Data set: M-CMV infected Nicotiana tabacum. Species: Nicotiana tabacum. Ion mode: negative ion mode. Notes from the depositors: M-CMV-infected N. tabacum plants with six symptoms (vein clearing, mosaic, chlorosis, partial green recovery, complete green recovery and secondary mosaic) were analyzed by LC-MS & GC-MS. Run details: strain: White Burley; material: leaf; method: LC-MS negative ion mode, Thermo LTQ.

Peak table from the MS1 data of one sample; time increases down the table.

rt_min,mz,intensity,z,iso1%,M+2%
0.56,191.0,6.0e5,1,7,-
0.56,95.1,3.3e4,-,-,-
0.56,382.6,1.5e4,-,-,-
0.57,173.0,4.3e4,1,8,-
0.59,289.0,3.5e4,-,-,-
0.59,266.1,3.0e4,-,-,-
0.59,274.1,2.2e4,-,-,-
0.59,116.5,1.7e4,-,-,-
0.60,132.9,4.3e6,1,4,-
0.60,194.8,4.2e5,1,4,6
0.60,230.9,1.2e5,-,-,-
0.60,115.1,9.6e4,-,-,-
0.60,275.0,6.2e4,1,12,-
0.60,292.8,2.6e4,-,-,-
0.60,357.1,1.1e4,1,8,-
0.60,266.8,1.4e5,1,11,7
0.60,117.1,1.1e5,1,5,-
0.60,144.9,9.3e4,-,-,-
0.60,103.0,6.7e4,-,-,-
0.60,259.0,1.4e4,-,-,-
0.60,307.0,1.0e4,-,-,-
0.60,206.9,1.0e4,-,-,-
0.61,244.0,1.6e4,-,-,-
0.62,145.9,2.5e5,1,12,1
0.62,302.0,1.1e4,-,-,-
0.62,333.2,7.1e3,-,-,-
0.62,183.9,6.8e3,-,-,-
0.62,174.1,6.6e3,-,-,-
0.62,96.9,9.3e5,-,-,-
0.62,98.9,3.0e5,1,3,-
0.62,135.0,2.5e5,-,-,-
0.62,208.9,1.1e5,-,-,-
0.62,81.0,5.8e4,-,-,-
0.62,105.0,3.3e4,-,-,-
0.62,83.0,2.3e4,-,-,-
0.62,93.0,2.1e4,-,-,-
0.62,170.9,2.1e4,-,-,-
0.62,248.9,2.1e4,-,-,-
0.62,175.0,1.9e4,-,-,-
0.62,193.0,1.7e4,-,-,-
0.62,226.9,1.6e4,-,-,-
0.62,113.0,1.5e4,-,-,-
0.62,270.9,1.4e4,1,29,-
0.62,253.0,1.4e4,-,-,-
0.62,351.0,1.2e4,-,-,-
0.62,291.0,1.2e4,-,-,-
0.62,232.9,1.1e4,1,26,-
0.62,153.0,1.1e4,-,-,-
0.62,204.0,1.1e4,-,-,-
0.62,347.0,1.1e4,-,-,-
0.62,349.0,1.0e4,-,-,-
0.62,342.8,1.0e4,1,35,-
0.62,302.9,1.0e4,-,-,-
0.62,228.9,9.6e3,-,-,-
0.62,605.9,9.6e3,1,58,-
0.62,549.2,9.2e3,-,-,-
0.62,556.1,9.1e3,-,-,-
0.62,324.9,9.0e3,-,-,-
0.62,151.0,8.8e3,-,-,-
0.62,327.0,8.5e3,-,-,-
0.62,405.0,8.2e3,-,-,-
0.62,437.0,8.0e3,-,-,-
0.62,370.9,7.6e3,-,-,-
0.62,434.8,7.6e3,-,-,-
0.62,290.1,7.5e3,-,-,-
0.62,348.0,7.5e3,-,-,-
0.62,376.1,7.5e3,-,-,-
0.62,423.0,7.3e3,-,-,-
0.62,471.0,7.3e3,-,-,-
0.62,439.8,7.3e3,-,-,-
0.62,552.0,7.2e3,-,-,-
0.62,536.1,7.2e3,-,-,-
0.62,584.0,7.2e3,-,-,-
0.62,481.8,7.1e3,-,-,-
0.62,386.0,6.9e3,-,-,-
0.62,172.1,6.9e3,-,-,-
0.62,461.0,6.9e3,-,-,-
0.62,368.9,6.7e3,-,-,-
0.62,201.0,6.6e3,-,-,-
0.62,355.0,6.5e3,-,-,-
0.62,447.0,6.5e3,-,-,-
0.62,301.0,6.4e3,-,-,-
0.62,276.9,6.3e3,-,-,-
0.63,110.9,2.0e4,-,-,-
0.63,198.0,1.0e4,-,-,-
0.63,283.0,1.0e4,-,-,-
0.63,473.1,7.6e3,-,-,-
0.63,534.0,7.5e3,-,-,-
0.63,534.9,7.1e3,-,-,-
0.63,482.8,7.0e3,-,-,-
0.63,450.9,7.0e3,-,-,-
0.63,498.9,6.9e3,-,-,-
0.63,522.9,6.9e3,-,-,-
0.63,392.0,6.8e3,-,-,-
0.63,168.9,6.6e3,-,-,-
0.63,309.1,6.6e3,-,-,-
0.63,330.9,6.5e3,-,-,-
0.63,665.9,6.3e3,-,-,-
0.64,135.9,6.8e4,-,-,-
0.64,137.9,3.4e4,1,12,23
0.64,238.9,1.6e4,-,-,-
0.64,136.9,1.5e4,-,-,-
0.64,108.9,1.3e4,-,-,-
0.64,234.9,1.2e4,-,-,-
0.64,298.8,1.1e4,-,-,-
0.64,182.9,8.8e3,-,-,-
0.64,292.0,8.1e3,-,-,-
0.64,309.9,6.7e3,-,-,-
0.64,523.9,6.4e3,-,-,-
0.64,210.0,5.3e4,1,24,24
0.64,108.0,2.7e4,-,-,-
0.64,236.9,2.1e4,-,-,-
0.64,236.0,2.1e4,-,-,-
0.64,336.8,1.6e4,-,-,-
0.64,337.9,1.4e4,-,-,-
0.64,438.8,1.1e4,-,-,-
0.64,339.9,8.5e3,-,-,-
0.64,782.4,8.3e3,-,-,-
0.64,338.9,6.7e3,-,-,-
0.65,162.9,5.3e5,1,5,10
0.65,161.9,2.0e5,-,-,-
0.65,263.8,9.1e4,1,16,18
0.65,262.8,7.3e4,-,-,-
0.65,261.9,5.5e4,-,-,-
0.65,131.0,4.9e4,-,-,-
0.65,363.7,4.4e4,-,-,-
0.65,364.8,4.1e4,-,-,-
0.65,465.8,4.0e4,1,22,-
0.65,362.7,2.7e4,-,-,-
0.65,566.7,2.3e4,1,35,-
0.65,463.8,1.7e4,-,-,-
0.65,667.7,1.6e4,1,52,-
0.65,501.7,1.5e4,-,-,-
0.65,568.7,1.3e4,1,39,-
0.65,366.8,1.2e4,-,-,-
0.65,130.1,1.2e4,-,-,-
0.65,602.8,9.9e3,-,-,-
0.65,603.8,8.7e3,-,-,-
0.65,770.5,8.6e3,1,39,-
0.65,401.0,8.4e3,-,-,-
0.65,769.4,8.2e3,-,-,-
0.65,751.6,8.1e3,-,-,-
0.65,504.9,7.7e3,-,-,-
0.65,539.8,7.4e3,-,-,-
0.65,640.7,7.2e3,-,-,-
0.65,538.9,7.2e3,-,-,-
0.65,462.8,7.2e3,-,-,-
0.65,639.7,7.2e3,-,-,-
0.65,679.8,7.0e3,-,-,-
0.65,436.5,6.8e3,-,-,-
0.65,335.9,6.4e3,-,-,-
0.66,124.9,2.6e5,1,5,-
0.66,260.8,2.8e4,-,-,-
0.66,464.6,2.7e4,-,-,-
0.66,467.8,1.6e4,-,-,-
0.66,565.7,1.4e4,-,-,-
0.66,869.6,9.5e3,1,44,-
0.66,246.1,7.8e3,-,-,-
0.66,700.5,6.6e3,-,-,-
0.66,461.8,6.4e3,-,-,-
0.66,123.9,8.5e5,-,-,-
0.66,388.0,1.4e4,-,-,-
0.66,485.9,9.5e3,-,-,-
0.66,486.7,7.9e3,-,-,-
0.66,324.9,7.1e3,-,-,-
0.66,244.9,6.4e3,-,-,-
0.67,249.1,1.9e5,1,9,4
0.67,286.0,4.6e4,-,-,-
0.67,145.0,3.1e4,-,-,-
0.67,287.0,2.7e4,1,32,20
0.67,118.1,1.4e4,-,-,-
0.67,449.1,1.3e4,1,41,-
0.67,511.0,1.1e4,-,-,-
0.67,387.0,1.1e4,-,-,-
0.67,323.9,9.1e3,-,-,-
0.67,634.8,7.7e3,-,-,-
0.67,322.0,6.6e3,-,-,-
0.68,373.1,1.6e5,1,19,6
0.68,191.0,1.0e5,1,13,7
0.68,222.1,9.7e4,-,-,-
0.68,411.1,6.8e4,1,18,16
0.68,224.1,4.0e4,-,-,-
0.68,232.1,3.4e4,1,21,-
0.68,184.3,3.1e4,-,-,-
0.68,105.0,2.9e4,1,9,-
0.68,410.1,2.9e4,-,-,-
0.68,167.1,2.4e4,-,-,-
0.68,248.1,1.7e4,-,-,-
0.68,268.0,1.6e4,-,-,-
0.68,285.2,1.5e4,-,-,-
0.68,332.1,1.4e4,-,-,-
0.68,168.1,1.3e4,-,-,-
0.68,221.1,1.1e4,-,-,-
0.68,231.1,1.1e4,-,-,-
0.68,409.0,1.0e4,-,-,-
0.68,102.1,1.0e4,-,-,-
0.68,381.2,1.0e4,-,-,-
0.68,104.0,1.0e4,-,-,-
0.68,305.1,9.5e3,1,23,-
0.68,270.0,9.5e3,-,-,-
0.68,598.1,9.3e3,-,-,-
0.68,403.1,8.1e3,-,-,-
0.68,629.1,7.2e3,-,-,-
0.68,378.0,7.2e3,-,-,-
0.68,658.0,6.6e3,-,-,-
0.68,370.0,6.5e3,-,-,-
0.68,186.0,7.6e5,1,8,3
0.68,185.1,1.7e5,-,-,-
0.68,366.0,4.8e4,-,-,-
0.68,372.1,4.3e4,-,-,-
0.68,404.0,2.9e4,-,-,-
0.68,215.1,2.5e4,-,-,-
0.68,395.1,1.7e4,1,43,-
0.68,83.0,1.5e4,-,-,-
0.68,225.0,1.3e4,-,-,-
0.68,365.3,1.3e4,-,-,-
0.68,433.1,1.2e4,-,-,-
0.68,341.1,1.1e4,-,-,-
0.68,117.1,1.0e4,-,-,-
0.68,148.2,8.4e3,-,-,-
0.68,230.0,8.0e3,-,-,-
0.68,166.1,7.5e3,-,-,-
0.68,144.1,7.3e3,-,-,-
0.68,397.0,7.2e3,-,-,-
0.68,426.1,7.0e3,-,-,-
0.68,435.0,6.4e3,-,-,-
0.69,179.0,2.9e5,1,7,3
0.69,226.0,1.7e4,-,-,-
0.69,151.1,1.2e4,-,-,-
0.69,101.0,1.1e4,-,-,-
0.69,219.0,1.0e4,-,-,-
0.69,217.0,9.9e3,-,-,-
0.69,389.0,6.4e3,-,-,-
0.70,99.0,7.9e4,-,-,-
0.70,133.0,6.6e4,-,-,-
0.70,242.1,4.7e4,1,10,5
0.70,89.1,4.1e4,-,-,-
0.70,207.9,1.9e4,-,-,-
0.70,122.2,8.6e3,-,-,-
0.70,88.2,7.7e3,-,-,-
0.70,228.0,6.7e3,-,-,-
0.71,87.0,5.3e4,-,-,-
0.71,149.1,2.2e4,1,20,-
0.71,278.9,1.9e4,-,-,-
0.71,90.2,7.8e3,-,-,-
0.71,364.0,1.9e4,-,-,-
0.71,128.0,7.7e3,-,-,-
0.72,160.9,1.7e5,-,-,-
0.72,260.8,3.3e4,-,-,-
0.72,119.0,1.7e4,-,-,-
0.72,174.9,1.4e4,1,20,-
0.72,137.0,1.2e4,-,-,-
0.72,103.1,1.1e4,-,-,-
0.72,154.1,7.1e3,-,-,-
0.72,368.1,6.3e3,-,-,-
0.73,135.0,8.1e4,-,-,-
0.73,91.0,6.0e4,-,-,-
0.73,200.9,8.2e3,-,-,-
0.73,360.5,8.1e3,-,-,-
0.73,298.9,8.0e3,-,-,-
0.74,134.2,1.2e4,-,-,-
0.74,355.1,1.1e4,1,34,-
0.74,153.1,6.6e3,-,-,-
0.75,260.1,1.4e4,-,-,-
0.75,114.1,1.2e4,-,-,-
0.75,415.2,1.1e5,1,18,6
0.75,453.2,2.9e4,1,19,12
0.75,259.0,1.4e4,-,-,-
0.75,129.0,1.0e4,-,-,-
0.76,160.2,6.6e4,-,-,-
0.76,437.2,1.1e4,1,40,-
0.76,157.0,9.9e3,-,-,-
0.76,291.1,9.2e3,-,-,-
0.77,253.1,6.4e4,1,16,-
0.77,391.1,8.7e3,-,-,-
0.77,275.0,7.7e3,-,-,-
0.77,159.1,7.0e3,-,-,-
0.78,158.1,2.8e4,-,-,-
0.78,219.9,6.5e3,-,-,-
0.81,173.0,1.1e4,-,-,-
0.81,188.1,9.5e3,-,-,-
0.81,86.2,7.1e3,-,-,-
0.82,341.1,5.6e4,1,14,3
0.86,222.7,3.1e4,-,-,-
0.86,116.1,1.6e4,-,-,-
0.88,311.0,8.9e3,1,14,-
0.89,174.1,9.3e3,-,-,-
0.90,303.9,9.7e3,1,14,-
0.95,329.1,8.2e3,1,20,7
1.04,305.0,6.8e3,1,10,-
1.07,268.8,8.0e3,1,17,15
1.07,151.0,3.5e5,1,7,5
1.07,209.0,1.6e4,-,-,-
1.07,312.7,8.8e3,1,9,12
1.07,402.5,6.2e3,-,-,-
1.17,405.1,6.6e3,1,13,5
1.18,218.1,2.0e5,1,10,5
1.18,246.8,4.2e4,1,10,-
1.18,123.0,2.6e4,-,-,-
1.18,309.1,1.7e4,1,18,-
1.19,180.0,8.8e3,-,-,-
1.20,168.0,4.0e4,1,11,6
1.24,150.1,9.7e3,-,-,-
1.24,187.0,3.5e4,1,10,-
1.25,242.1,9.5e3,1,17,-
1.28,244.0,2.3e4,1,14,7
1.28,121.0,1.3e4,-,-,-
1.29,297.1,9.3e3,1,13,-
1.34,130.0,1.3e4,-,-,-
1.34,500.1,8.6e3,1,25,-
1.34,328.9,6.7e3,1,23,6
1.37,315.1,3.2e4,1,15,3
1.37,283.1,9.9e3,1,26,19
1.37,286.3,6.6e3,-,-,-
1.37,243.1,3.1e5,1,10,2
1.37,306.0,2.5e4,1,23,9
1.37,486.9,2.2e4,1,23,-
1.37,279.1,1.1e4,1,13,-
1.37,111.0,9.7e3,-,-,-
1.38,133.0,6.5e5,1,7,-
1.38,279.0,1.3e4,1,11,-
1.38,377.1,1.2e4,-,-,-
1.38,281.1,6.6e3,-,-,-
1.39,191.0,8.3e3,-,-,-
1.40,130.1,2.9e4,-,-,-
1.40,344.1,7.7e3,-,-,-
1.41,341.1,7.0e3,1,20,-
1.43,218.1,8.8e4,1,12,2
1.44,236.9,1.7e4,1,11,-
1.45,243.0,6.6e4,1,12,6
1.45,346.0,2.9e4,1,16,3
1.47,216.0,6.9e3,-,-,-
1.57,285.1,8.8e3,1,12,5
1.58,385.1,4.1e4,1,15,5
1.58,138.0,7.1e3,-,-,-
1.59,282.1,2.8e4,-,-,-
1.60,134.0,3.2e5,1,9,-
1.60,197.0,2.5e4,1,11,-
1.61,293.2,1.3e4,1,11,-
1.62,260.8,1.2e4,-,-,-
1.63,282.1,1.2e4,-,-,-
1.64,331.1,9.7e3,1,13,-
1.66,446.2,1.0e4,1,28,6
1.66,293.1,1.9e4,1,16,-
1.69,352.9,6.4e3,1,20,-
1.71,251.1,8.2e3,1,12,-
1.71,136.0,7.2e3,-,-,-
1.72,330.2,2.3e4,1,14,-
1.72,328.1,9.5e3,1,19,-
1.74,201.1,7.1e3,1,20,-
1.75,301.1,7.0e3,1,13,-
1.75,187.0,9.7e3,-,-,-
1.75,230.8,6.8e3,-,-,-
1.77,339.2,1.9e4,1,15,4
1.78,263.0,6.3e3,-,-,-
1.80,251.0,2.5e4,1,10,-
1.80,307.1,1.9e4,1,16,-
1.80,343.1,1.0e4,1,14,-
1.88,354.9,1.9e4,1,20,5
1.92,172.1,1.7e5,1,10,1
1.92,171.1,9.5e4,-,-,-
1.92,170.1,6.2e4,-,-,-
1.92,92.2,9.2e3,-,-,-
1.92,169.1,1.8e4,-,-,-
1.95,164.0,6.9e4,-,-,-
1.95,165.0,1.7e4,-,-,-
1.96,337.1,1.6e4,1,21,6
2.02,241.1,9.8e3,1,17,-
2.16,367.1,1.6e4,1,21,11
2.16,208.1,1.5e6,1,13,2
2.16,417.1,2.1e5,1,29,7
2.16,416.4,6.2e4,-,-,-
2.16,625.9,5.8e4,1,28,8
2.16,415.4,1.2e4,-,-,-
2.16,439.2,1.1e4,1,45,15
2.16,664.4,9.4e3,1,36,10
2.17,207.1,1.2e5,-,-,-
2.17,624.7,2.5e4,-,-,-
2.17,254.0,1.3e4,-,-,-
2.17,648.4,1.0e4,1,60,-
2.20,203.1,2.0e4,1,15,-
2.21,289.0,6.5e3,1,23,-
2.24,247.1,1.4e4,1,14,-
2.27,351.2,8.9e3,1,19,8
2.27,307.2,8.1e3,1,14,-
2.29,368.0,2.6e4,1,23,3
2.33,215.1,7.4e3,1,16,-
2.34,307.2,7.3e3,1,17,-
2.37,526.1,1.1e4,1,8,7
2.39,368.0,6.3e4,1,17,3
2.39,350.1,1.0e4,1,19,-
2.40,367.4,6.6e3,-,-,-
2.42,299.1,1.4e4,1,19,-
2.43,337.1,1.4e4,1,18,6
2.47,421.0,1.1e4,1,18,8
2.51,351.1,4.2e4,1,16,-
2.56,367.2,7.8e3,1,29,10
2.58,126.1,3.3e4,1,15,-
2.59,125.0,6.5e3,-,-,-
2.64,342.1,6.5e3,1,19,-
